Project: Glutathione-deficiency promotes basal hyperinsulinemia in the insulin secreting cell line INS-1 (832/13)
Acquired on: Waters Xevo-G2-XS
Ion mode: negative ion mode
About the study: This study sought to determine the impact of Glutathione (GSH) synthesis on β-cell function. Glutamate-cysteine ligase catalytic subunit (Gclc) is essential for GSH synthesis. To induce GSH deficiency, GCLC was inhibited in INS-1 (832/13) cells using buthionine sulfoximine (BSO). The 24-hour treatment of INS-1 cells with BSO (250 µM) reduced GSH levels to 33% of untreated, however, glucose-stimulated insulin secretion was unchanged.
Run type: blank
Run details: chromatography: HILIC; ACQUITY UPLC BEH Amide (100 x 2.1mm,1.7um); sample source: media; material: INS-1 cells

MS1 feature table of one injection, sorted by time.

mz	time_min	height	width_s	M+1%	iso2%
359.169	3.41	6.1e3	2	-	-
261.074	3.41	3.9e3	2	-	-
542.180	3.41	3.3e3	4	42	-
314.239	3.42	1.3e4	2	-	-
257.145	3.42	1.3e4	2	-	-
166.018	3.42	1.1e4	2	-	-
313.236	3.42	8.2e3	3	-	-
432.080	3.42	7.1e3	2	-	-
382.246	3.42	4.8e3	3	-	-
176.038	3.42	4.5e3	3	-	-
272.113	3.42	4.3e3	11	-	-
204.075	3.42	4.2e3	2	-	-
360.271	3.42	3.8e3	3	-	-
224.168	3.42	4.2e4	2	-	-
152.001	3.42	3.4e4	2	-	-
167.082	3.42	2.8e4	2	-	-
279.101	3.42	2.5e4	2	-	-
309.100	3.42	2.4e4	2	-	-
258.099	3.42	1.4e4	4	-	-
278.162	3.42	1.2e4	1	-	-
286.141	3.42	1.2e4	1	-	-
456.208	3.42	1.0e4	2	-	-
343.211	3.42	7.9e3	2	-	-
124.990	3.42	6.5e3	2	-	-
116.070	3.42	5.2e3	2	-	-
210.087	3.42	4.6e3	1	-	-
280.101	3.42	4.2e3	3	-	-
381.241	3.42	4.1e3	4	-	-
148.040	3.42	4.1e3	3	-	-
339.205	3.42	4.0e3	5	-	-
203.064	3.42	3.9e3	2	-	-
459.269	3.42	3.8e3	4	-	-
313.116	3.42	3.7e3	7	-	-
285.134	3.42	3.7e3	1	-	-
355.235	3.42	3.5e3	2	-	-
240.063	3.42	3.5e3	3	-	-
350.226	3.42	3.2e3	3	-	-
293.181	3.43	1.8e4	2	-	-
221.128	3.43	1.6e4	3	-	-
137.986	3.43	1.5e4	2	-	-
292.178	3.43	1.2e4	2	-	-
237.090	3.43	7.6e3	3	-	-
399.103	3.43	4.8e3	23	-	-
192.045	3.43	3.4e3	4	-	-
460.277	3.43	3.3e3	4	-	-
154.946	3.43	1.6e4	16	-	-
225.996	3.43	7.1e3	2	-	-
466.139	3.43	4.2e3	38	-	-
513.177	3.43	3.4e3	25	-	-
242.959	3.43	3.3e3	2	-	-
197.957	3.44	2.7e4	3	-	-
222.990	3.44	2.5e4	3	-	-
302.928	3.44	1.5e4	3	21	16
442.140	3.44	9.7e3	58	34	44
252.940	3.44	7.3e3	3	-	-
471.138	3.44	5.0e3	29	-	-
365.161	3.44	4.0e3	2	-	-
325.004	3.44	3.9e3	3	-	-
369.002	3.44	3.6e3	3	-	-
259.921	3.45	4.0e4	3	-	-
330.917	3.45	3.5e4	3	23	44
300.968	3.45	2.7e4	3	-	-
260.919	3.45	2.5e4	3	-	-
380.905	3.45	2.2e4	3	26	17
278.975	3.45	9.4e3	3	-	-
311.911	3.45	9.4e3	4	-	-
540.177	3.45	8.2e3	20	30	41
277.929	3.45	7.5e3	4	-	-
299.972	3.45	5.9e3	2	-	-
318.888	3.45	5.7e3	4	-	-
403.943	3.45	5.7e3	3	-	-
362.893	3.45	5.6e3	3	-	-
281.151	3.45	4.9e3	2	-	-
374.008	3.45	3.5e3	4	-	-
419.168	3.45	3.3e3	13	-	-
371.104	3.45	3.3e4	58	20	39
214.913	3.45	2.4e4	4	14	-
404.942	3.45	1.1e4	3	27	-
501.201	3.45	8.8e3	3	44	104
360.934	3.45	8.7e3	3	-	-
329.922	3.45	7.5e3	3	-	-
232.925	3.46	3.9e4	6	15	-
275.933	3.46	9.9e3	4	-	-
379.907	3.46	8.9e3	3	-	-
196.994	3.46	6.2e3	9	-	-
292.893	3.46	5.1e3	5	-	-
335.902	3.46	4.0e3	4	-	-
172.957	3.46	1.6e4	15	-	-
336.898	3.46	1.6e4	5	25	20
325.188	3.46	8.9e3	4	-	-
250.980	3.46	7.3e3	3	-	-
268.900	3.46	5.3e3	5	-	-
344.248	3.46	4.9e3	5	-	-
337.896	3.46	3.9e3	6	-	-
368.992	3.46	3.6e3	3	-	-
253.071	3.47	8.0e3	3	22	-
256.962	3.47	7.8e3	16	-	-
440.870	3.47	7.2e3	4	33	23
345.253	3.47	6.6e3	6	-	-
396.864	3.47	4.8e3	5	-	-
